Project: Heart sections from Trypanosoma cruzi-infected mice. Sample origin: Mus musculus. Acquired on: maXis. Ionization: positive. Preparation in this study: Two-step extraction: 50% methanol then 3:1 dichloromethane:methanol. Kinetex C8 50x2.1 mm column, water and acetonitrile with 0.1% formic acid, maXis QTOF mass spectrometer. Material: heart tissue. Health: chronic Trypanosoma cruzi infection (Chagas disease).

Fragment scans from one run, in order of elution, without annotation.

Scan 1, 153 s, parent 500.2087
m/z  intensidade
81.0681  233
83.0640  422
84.0459  999
85.0410  841
93.0712  434
105.0735  462
109.0670  284
115.0568  269
119.0880  348
130.0513  399
131.0460  541
133.0999  375
147.1188  245
177.0360  505
185.0414  257
231.0417  533
233.0596  229
243.0521  320

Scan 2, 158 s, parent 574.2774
m/z  intensidade
79.0556  406
81.0714  259
83.0532  136
86.0985  947
91.0583  158
93.0727  196
98.9854  423
104.1111  199
105.0707  235
119.0871  222
125.0023  430
129.0704  129
131.0892  356
142.0330  201
157.0996  171
170.1032  125
184.0762  999
185.0783  209

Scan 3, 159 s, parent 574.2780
m/z  intensidade
81.0723  266
83.0501  207
86.0975  668
91.0535  197
95.0512  214
98.9856  244
104.1089  712
105.0716  236
117.0711  288
119.0859  290
125.0016  563
129.0714  385
130.0502  219
131.0886  295
143.0851  224
147.0816  195
184.0760  999
433.2637  273

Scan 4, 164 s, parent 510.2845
m/z  intensidade
81.0720  999
83.0499  281
86.1008  503
91.0557  429
97.1032  281
98.0626  322
98.9836  660
104.1075  202
107.0879  495
109.1044  231
136.0581  227
140.1144  202
157.0238  202
159.1173  215
184.0743  442
227.1257  318
270.1794  244
277.2155  293

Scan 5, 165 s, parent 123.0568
m/z  intensidade
78.0375  130
80.0519  614
81.0559  26
95.0579  51
95.0913  22
96.0448  282
106.0321  76
107.0637  33
119.0646  28
123.0572  999

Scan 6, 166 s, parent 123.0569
m/z  intensidade
78.0362  141
80.0514  914
81.0539  52
95.0624  27
96.0449  181
97.0488  29
100.9416  20
123.0573  999

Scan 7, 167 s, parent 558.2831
m/z  intensidade
79.0553  126
81.0713  230
86.0987  594
87.1018  221
91.0565  251
95.0533  81
98.9856  145
104.1085  398
105.0718  203
117.0720  134
119.0889  124
125.0008  434
127.0047  102
131.0869  125
184.0748  999
221.1349  85
540.2656  103
558.2794  117

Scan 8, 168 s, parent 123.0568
m/z  intensidade
78.0359  152
80.0512  674
80.9310  23
96.0460  114
105.0470  22
123.0567  999

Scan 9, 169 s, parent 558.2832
m/z  intensidade
79.0562  346
83.0530  221
86.0983  655
87.1014  177
91.0566  575
93.0707  143
98.9850  274
104.1090  797
115.0546  174
125.0009  836
129.0706  197
131.0874  293
145.1023  208
184.0754  999
185.0770  204
399.2520  145
556.3568  279
558.2880  226

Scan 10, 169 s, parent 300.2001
m/z  intensidade
79.0564  999
81.0720  340
83.0506  198
91.0582  187
93.0709  590
95.0908  121
97.0659  102
105.0470  151
107.0872  409
122.1042  107
133.0996  102
143.0807  118
160.1365  102
163.1499  332
164.1524  126
191.0882  102
204.1743  162
298.3184  102

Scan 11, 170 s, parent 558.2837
m/z  intensidade
79.0553  260
81.0711  284
86.0994  461
91.0547  322
95.0861  178
98.9847  188
104.1093  390
105.0469  91
105.0729  91
106.0772  104
107.0876  112
123.0576  107
125.0003  391
149.0599  89
181.1106  101
184.0743  999
185.0773  142
556.3698  163

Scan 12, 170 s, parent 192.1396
m/z  intensidade
91.0578  289
92.0573  31
95.0120  28
100.0800  64
105.0718  33
109.0660  42
110.0535  46
118.0668  97
119.0529  999
120.0523  292
120.9378  47
137.0995  29
155.0821  41
175.1124  38
183.1873  24
190.1813  47
192.1376  646

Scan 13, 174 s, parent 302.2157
m/z  intensidade
79.0560  264
80.0615  105
81.0727  999
85.0672  162
86.0353  103
91.0575  140
93.0717  223
94.0770  116
95.0875  608
105.0487  90
107.0870  188
109.1030  133
110.9984  109
133.1056  142
137.0988  98
146.0978  153
161.0172  92
165.1646  345

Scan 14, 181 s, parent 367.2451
m/z  intensidade
79.0539  460
81.0707  240
83.0509  172
85.0300  980
86.0351  228
91.0560  303
93.0365  176
95.0495  258
103.0566  273
105.0730  434
119.0875  176
143.0883  172
147.1201  270
190.0207  153
203.0205  187
209.1021  153
271.8824  180
367.2449  999

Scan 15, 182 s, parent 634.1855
m/z  intensidade
81.0359  161
84.0822  490
86.0982  577
104.1075  291
110.0734  493
120.0819  553
125.0001  370
129.1047  166
151.0895  182
171.1129  174
184.0750  999
498.1496  479
500.1295  335
557.1639  417
574.1633  259
616.1754  289
617.1927  272
632.1749  506

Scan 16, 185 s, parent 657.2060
m/z  intensidade
84.0466  36
84.0824  49
483.1254  55
484.1348  49
496.1542  67
497.1432  252
498.1511  999
499.1541  333
500.1550  76
555.1667  47
556.1712  36
557.1636  837
558.1659  338
559.1703  52
614.1798  66
616.1780  872
617.1815  348
618.1794  49

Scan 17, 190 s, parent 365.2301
m/z  intensidade
79.0557  645
81.0716  310
83.0520  413
101.0608  280
107.0495  207
108.9405  246
111.0466  236
119.0866  251
121.0672  221
133.0637  320
143.0888  221
145.0670  438
147.0837  285
155.0037  344
166.0761  217
184.0716  231
294.2200  246
365.2285  999

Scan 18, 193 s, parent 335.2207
m/z  intensidade
79.0579  148
81.0743  225
83.0486  137
91.0573  168
100.0550  158
104.1087  134
107.0898  134
120.0818  174
133.0696  137
133.1145  134
134.1091  198
135.0760  137
151.9974  148
169.0985  191
171.1163  211
235.1308  137
276.1952  161
335.2214  999

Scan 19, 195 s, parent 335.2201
m/z  intensidade
81.0711  138
91.0569  278
105.0732  177
107.0877  149
108.0100  112
121.1007  112
131.0502  104
131.0842  129
133.0981  104
139.0231  115
145.1050  104
149.1092  140
195.1041  157
201.1277  126
204.1178  135
205.0537  143
232.1709  104
335.2198  999

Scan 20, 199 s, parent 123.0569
m/z  intensidade
78.0350  71
80.0513  999
81.0537  31
96.0470  127
106.0338  32
123.0568  894

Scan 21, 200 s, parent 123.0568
m/z  intensidade
78.0353  113
80.0513  761
81.0509  19
96.0206  15
96.0457  162
106.0300  30
123.0571  999

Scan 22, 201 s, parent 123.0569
m/z  intensidade
78.0368  60
80.0509  679
81.0574  42
96.0463  181
106.0287  29
123.0565  999

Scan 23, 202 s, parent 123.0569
m/z  intensidade
78.0348  83
80.0509  658
81.0529  24
96.0458  150
105.0455  17
106.0312  62
119.9980  13
123.0572  999

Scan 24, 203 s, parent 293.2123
m/z  intensidade
79.0564  181
86.0952  90
93.0712  289
105.0692  78
107.0517  284
108.0573  87
117.0738  84
119.0864  103
121.0676  661
122.0663  118
134.9919  97
149.1296  94
173.9217  87
173.9678  85
189.1320  85
192.9421  87
214.9468  113
293.2137  999

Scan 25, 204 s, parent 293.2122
m/z  intensidade
79.0590  160
81.0700  231
91.0571  341
95.0514  150
121.0662  196
131.9787  125
151.1139  198
164.1189  191
165.1313  145
177.1291  305
188.9263  165
214.9364  173
231.9623  132
232.9554  132
273.0143  114
274.0184  140
274.9766  119
293.2113  999

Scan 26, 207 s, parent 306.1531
m/z  intensidade
76.0255  226
84.0478  506
86.0974  999
88.0217  203
102.0958  574
117.0695  253
124.9954  285
133.9967  194
184.0753  592
199.9393  990
201.9405  312
224.0020  289
231.9350  741
240.0965  312
256.0273  280
259.9957  253
282.0137  226
284.1416  212

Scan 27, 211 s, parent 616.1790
m/z  intensidade
86.0991  44
125.0006  33
184.0760  59
469.1101  35
482.1199  40
483.1260  105
484.1344  65
485.1367  36
496.1541  66
497.1445  401
498.1517  999
499.1548  291
500.1572  48
555.1734  44
557.1652  547
558.1663  202
614.1842  41
616.1798  355

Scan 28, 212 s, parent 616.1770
m/z  intensidade
86.0978  48
125.0034  37
184.0742  55
468.1057  37
483.1278  113
484.1272  49
496.1498  96
497.1424  331
498.1509  999
499.1530  314
500.1601  49
555.1660  57
556.1630  27
557.1631  607
558.1669  182
559.1746  45
614.1821  40
616.1776  396

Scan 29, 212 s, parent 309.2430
m/z  intensidade
76.0243  514
79.0566  999
81.0351  209
81.0705  804
83.0555  220
84.0461  202
85.0679  158
86.0980  330
91.0549  536
93.0728  426
95.0515  290
95.0861  492
103.0570  231
105.0719  191
107.0859  158
121.1023  195
151.1116  187
268.2957  169

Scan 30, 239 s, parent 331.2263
m/z  intensidade
79.0549  151
80.9478  192
91.0536  139
97.0665  139
124.9747  143
135.0821  147
147.0831  135
157.0986  155
161.9768  167
185.9512  139
189.0092  224
203.1105  135
207.0498  139
216.8702  135
244.9506  135
297.8827  147
318.1145  171
331.2227  999

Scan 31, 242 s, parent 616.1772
m/z  intensidade
184.0742  43
468.0964  20
471.1258  26
482.1074  21
483.1272  96
484.1335  78
495.1313  28
496.1506  73
497.1431  398
498.1514  999
499.1523  291
500.1607  56
557.1650  442
558.1680  225
559.1666  22
614.1781  35
616.1794  360

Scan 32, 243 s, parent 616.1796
m/z  intensidade
86.0976  51
125.0016  50
184.0755  34
471.1233  32
481.1163  36
483.1241  203
484.1280  80
496.1588  64
497.1451  468
498.1509  999
499.1522  404
500.1511  78
556.1712  54
557.1639  669
558.1663  177
559.1698  72
614.1927  51
616.1777  454

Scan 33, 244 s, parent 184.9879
m/z  intensidade
75.9456  83
86.0965  102
93.9584  87
94.9663  124
116.9716  999
117.9836  136
118.9704  98
120.9450  87
135.9924  109
145.9731  64
146.9766  113
157.9775  41

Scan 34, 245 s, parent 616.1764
m/z  intensidade
98.9870  33
184.0742  43
483.1280  154
484.1280  96
495.1427  47
496.1552  99
497.1410  350
498.1507  999
499.1536  320
500.1466  54
555.1664  82
556.1713  39
557.1094  42
557.1627  725
558.1672  246
559.1766  51
614.1788  42
616.1774  472

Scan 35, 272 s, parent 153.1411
m/z  intensidade
91.0598  79
109.0560  110
110.0728  128
112.9533  92
128.9283  76
131.0479  49
133.9800  86
136.0212  134
153.1410  999

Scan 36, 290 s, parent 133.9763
m/z  intensidade
74.9407  999
87.0934  271
92.9482  310
105.0422  330
110.9601  562
115.9663  359
117.0479  310

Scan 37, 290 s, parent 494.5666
m/z  intensidade
79.0567  34
86.0612  153
86.1077  35
95.0886  32
116.9693  36
124.1026  34
125.0018  63
144.9967  33
179.1464  30
184.0771  93
197.9821  38
256.9413  46
304.0270  36
322.0098  41
377.1879  37
386.3351  57
492.5487  46
494.5664  999

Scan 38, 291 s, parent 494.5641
m/z  intensidade
81.0694  72
85.1018  46
86.0622  142
86.0968  147
90.0609  42
98.9866  82
104.1092  97
125.0002  121
184.0780  351
229.1685  72
254.9990  44
302.1288  59
338.3038  55
339.0658  50
403.0066  61
446.1549  52
487.8154  44
494.5668  999

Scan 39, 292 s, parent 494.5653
m/z  intensidade
79.0548  46
83.0858  49
86.0650  94
86.0978  189
93.0552  41
93.0693  44
98.0613  49
98.9863  49
104.1131  117
107.0518  46
125.0047  195
147.0692  47
184.0726  87
207.0711  40
269.3008  47
361.1368  41
492.5560  42
494.5695  999

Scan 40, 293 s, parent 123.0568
m/z  intensidade
78.0361  62
79.0410  17
80.0513  589
81.0518  17
83.0640  25
95.0616  24
96.0457  197
105.0398  13
106.0297  14
107.0623  22
123.0571  999

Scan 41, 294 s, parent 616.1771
m/z  intensidade
87.0471  57
148.0396  50
255.1502  55
291.0114  63
389.2473  53
468.1065  92
482.1173  52
483.1256  139
496.1556  118
497.1411  312
498.0675  51
498.1509  999
499.1562  238
512.1690  53
557.1616  673
558.1677  360
559.1630  68
616.1779  472

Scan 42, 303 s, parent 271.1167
m/z  intensidade
88.0781  111
91.0547  111
98.9553  106
110.0344  177
118.9788  202
123.0565  136
124.0893  126
136.0658  76
136.9760  156
137.0479  999
138.0466  469
147.1087  207
148.0885  156
151.0590  116
189.1038  166
228.0807  217
230.1379  242
255.2513  106

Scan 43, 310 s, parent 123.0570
m/z  intensidade
78.0360  64
80.0511  673
83.0616  97
96.0451  135
105.0457  25
106.0300  21
107.0635  34
123.0570  999

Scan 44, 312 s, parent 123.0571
m/z  intensidade
78.0352  110
80.0515  602
81.0546  21
83.0618  81
95.0720  15
96.0464  149
106.0302  50
123.0572  999

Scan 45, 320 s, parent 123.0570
m/z  intensidade
78.0363  66
80.0516  563
81.0539  26
82.0670  21
83.0620  85
96.0461  153
106.0312  15
108.0711  13
111.0330  23
123.0571  999

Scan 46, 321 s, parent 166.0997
m/z  intensidade
80.0499  78
83.0636  78
94.0670  59
97.0749  73
107.0614  261
116.9740  90
121.0842  97
123.0964  99
124.0907  999
125.0714  66
125.0944  66
126.0785  73
126.1050  82
133.0666  92
148.0888  233
149.0751  106
150.0908  64
166.1032  111

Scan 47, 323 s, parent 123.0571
m/z  intensidade
78.0358  163
80.0510  979
81.0546  23
83.0618  50
96.0457  191
97.0510  29
107.0646  45
123.0572  999

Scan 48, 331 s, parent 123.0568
m/z  intensidade
78.0353  119
79.0434  27
80.0511  599
81.0559  14
83.0626  70
96.0466  178
98.9503  16
106.0281  23
108.0660  38
123.0568  999

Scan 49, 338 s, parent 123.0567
m/z  intensidade
78.0359  40
79.0397  14
80.0511  466
80.9399  14
82.9389  11
83.0625  64
84.0454  13
95.0614  25
96.0456  101
106.0312  36
116.9721  10
123.0575  999

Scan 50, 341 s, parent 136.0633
m/z  intensidade
82.0429  131
93.0233  120
94.9434  276
107.0659  120
108.0501  128
109.0711  39
110.0674  103
119.0374  478
136.0651  999

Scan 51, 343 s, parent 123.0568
m/z  intensidade
78.0340  91
80.0516  757
82.0678  16
83.0620  111
84.0477  27
94.0674  22
96.0463  206
106.0297  76
107.0647  22
123.0569  999

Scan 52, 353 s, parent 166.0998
m/z  intensidade
80.0475  43
83.0625  468
84.0479  100
94.0655  55
96.0877  78
97.0784  102
103.0544  273
107.0608  242
107.0850  102
109.0563  66
114.9559  81
123.0808  178
124.0872  999
125.0831  256
135.0908  138
147.0900  64
150.0658  57
166.0991  489

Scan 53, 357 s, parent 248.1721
m/z  intensidade
83.0556  25
84.0457  31
85.0317  48
94.0697  46
107.0619  196
122.0251  34
123.0566  36
124.0892  999
125.0921  56
132.0665  31
137.0669  41
148.0885  127
149.0936  25
165.1201  43
189.1230  31
230.1698  38
231.1455  35
238.8943  40

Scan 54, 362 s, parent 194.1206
m/z  intensidade
79.0561  167
105.0475  145
107.0486  53
108.0680  75
135.0443  999
151.0913  132
151.1248  88
164.1207  185
178.0273  185
182.9873  97
191.0401  53
194.1183  229

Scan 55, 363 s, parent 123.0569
m/z  intensidade
78.0349  151
79.0544  24
80.0510  999
83.0609  193
84.0541  29
96.0461  158
97.0487  44
105.0459  31
123.0572  960

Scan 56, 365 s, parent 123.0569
m/z  intensidade
78.0338  62
80.0512  845
81.0531  23
83.0623  204
96.0468  203
106.0286  30
107.0343  18
107.0615  40
123.0575  999

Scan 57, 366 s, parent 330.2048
m/z  intensidade
83.0615  195
103.9558  126
124.0891  999
147.0895  120
148.0914  214
165.1167  259
186.8822  236
189.1166  88
204.1397  104
206.1382  88
207.1276  277
218.8663  186
224.0031  110
228.8945  117
250.8975  104
288.0062  101
322.0710  88
326.9021  117

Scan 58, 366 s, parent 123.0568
m/z  intensidade
78.0354  159
79.0458  24
80.0513  999
81.0498  28
82.0662  47
83.0624  120
84.0619  27
94.0642  22
96.0453  287
101.9554  21
108.0653  65
109.0653  22
119.9622  20
123.0564  784

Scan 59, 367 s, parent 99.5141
m/z  intensidade
74.9404  166
75.9369  71
79.0002  202
80.9760  208
92.9510  392
97.0111  999
98.0112  416

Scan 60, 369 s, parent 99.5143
m/z  intensidade
74.9401  110
84.9447  110
93.0106  143
95.0131  136
96.0096  43
97.0122  999

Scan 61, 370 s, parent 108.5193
m/z  intensidade
74.9411  94
74.9988  111
80.9426  149
84.0042  999
85.0036  114
88.0028  375
89.0055  132
89.9508  90
93.0078  111
97.0103  559
98.0115  260
98.9569  114
106.0197  552

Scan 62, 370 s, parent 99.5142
m/z  intensidade
74.9400  276
75.9468  67
84.0051  145
88.0061  319
89.9514  195
92.9502  159
95.0093  120
97.0121  999
98.0091  71

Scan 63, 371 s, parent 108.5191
m/z  intensidade
74.9379  168
84.0044  203
86.0028  74
87.0109  83
88.0027  163
91.9014  88
93.0097  488
94.9440  100
96.0120  126
97.0123  999
97.1030  137
98.9538  180
99.9472  60
101.9496  86
104.9521  108
106.0172  645
107.0145  300

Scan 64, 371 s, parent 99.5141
m/z  intensidade
74.9395  232
88.0070  397
92.9485  82
93.0029  68
97.0109  999
97.1101  100
98.0096  226

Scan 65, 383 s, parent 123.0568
m/z  intensidade
78.0353  87
79.0434  16
80.0511  756
81.0527  19
92.9451  21
95.0636  39
96.0458  170
106.0311  64
116.9749  37
123.0570  999

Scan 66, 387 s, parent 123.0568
m/z  intensidade
78.0351  81
80.0508  624
90.9482  15
96.0468  217
99.9495  16
100.9529  14
106.0316  42
110.9549  16
117.9607  15
123.0574  999

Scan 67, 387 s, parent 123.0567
m/z  intensidade
78.0359  47
80.0508  782
81.0550  54
90.9477  22
96.0458  173
99.9489  21
105.0495  21
106.0305  35
123.0568  999

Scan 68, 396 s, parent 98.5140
m/z  intensidade
84.0059  553
87.0059  902
88.9524  132
90.9477  294
96.0102  999

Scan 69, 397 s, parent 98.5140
m/z  intensidade
74.9396  115
84.0049  189
87.0068  999
88.0237  118
88.9523  91
90.9501  479
96.0122  391
96.8955  111
97.0094  138

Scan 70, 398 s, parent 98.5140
m/z  intensidade
84.0048  113
85.9765  122
86.0092  100
87.0065  570
90.9482  368
93.0119  147
96.0111  999
97.0107  133

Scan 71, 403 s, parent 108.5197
m/z  intensidade
86.0085  445
86.9907  143
87.0066  999
88.9538  35
89.9389  74
89.9588  63
90.9493  191
93.0107  85
93.1210  63
95.0132  321
96.0112  979
97.8857  28
99.9490  113
104.0219  61
105.0146  221
106.9652  76

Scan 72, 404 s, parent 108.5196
m/z  intensidade
86.0055  96
87.0068  999
90.9486  250
95.0132  150
96.0097  741
96.1063  154
99.9503  204
100.9472  154
100.9938  96
105.0142  142
105.9370  111

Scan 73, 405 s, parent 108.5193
m/z  intensidade
83.0203  202
86.0081  121
87.0057  999
88.9474  79
89.9547  79
90.9494  202
95.0142  182
95.9842  104
96.0109  929
97.0014  115
99.9506  275
104.0157  90
105.0143  104

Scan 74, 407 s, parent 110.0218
m/z  intensidade
77.9998  28
86.0084  44
87.0061  786
90.9495  80
92.8970  27
93.0111  39
95.0145  55
96.0112  999
97.0110  92
99.9486  97
100.9461  23
105.0177  51
106.0167  64
106.9614  23
107.0164  35
